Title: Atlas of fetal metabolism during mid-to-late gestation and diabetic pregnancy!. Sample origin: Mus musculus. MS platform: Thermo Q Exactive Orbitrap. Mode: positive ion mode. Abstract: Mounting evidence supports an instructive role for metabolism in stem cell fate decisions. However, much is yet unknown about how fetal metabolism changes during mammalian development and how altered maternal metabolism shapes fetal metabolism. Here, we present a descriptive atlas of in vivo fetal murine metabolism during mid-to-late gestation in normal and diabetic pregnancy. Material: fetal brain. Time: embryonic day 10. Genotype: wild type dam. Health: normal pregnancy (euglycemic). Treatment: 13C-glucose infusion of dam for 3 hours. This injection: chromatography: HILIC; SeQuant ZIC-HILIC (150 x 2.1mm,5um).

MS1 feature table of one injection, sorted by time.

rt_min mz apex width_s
9.41 316.031 2.5e4 13
9.41 141.113 2.5e4 606
9.41 198.027 2.4e4 13
9.41 206.054 1.6e4 28
9.41 408.017 1.5e4 12
9.41 205.117 1.4e4 16
9.41 158.921 1.2e4 16
9.46 405.007 2.5e5 19
9.46 337.170 1.4e5 19
9.46 252.143 6.0e4 596
9.46 212.135 5.4e4 48
9.46 427.093 4.8e4 16
9.46 366.094 4.0e4 16
9.46 343.190 3.2e4 19
9.46 295.148 2.7e4 22
9.46 176.091 2.5e4 63
9.46 549.397 1.7e4 35
9.46 289.113 1.6e4 25
9.46 141.090 1.3e4 207
9.46 226.106 1.3e4 90
9.46 308.031 1.2e4 63
9.46 206.102 1.2e4 141
9.46 243.136 1.2e4 16
9.46 229.153 1.2e4 54
9.46 185.116 1.1e4 179
9.46 262.143 1.1e4 12
9.52 422.034 2.1e5 28
9.52 262.049 1.5e5 82
9.52 256.164 1.2e5 579
9.52 621.441 1.0e5 35
9.52 725.922 8.2e4 32
9.52 318.176 7.1e4 16
9.52 605.977 7.0e4 25
9.52 205.154 5.9e4 22
9.52 212.077 5.5e4 28
9.52 310.095 5.1e4 107
9.52 257.148 4.5e4 234
9.52 212.068 2.7e4 47
9.52 823.897 2.4e4 19
9.52 747.904 2.4e4 35
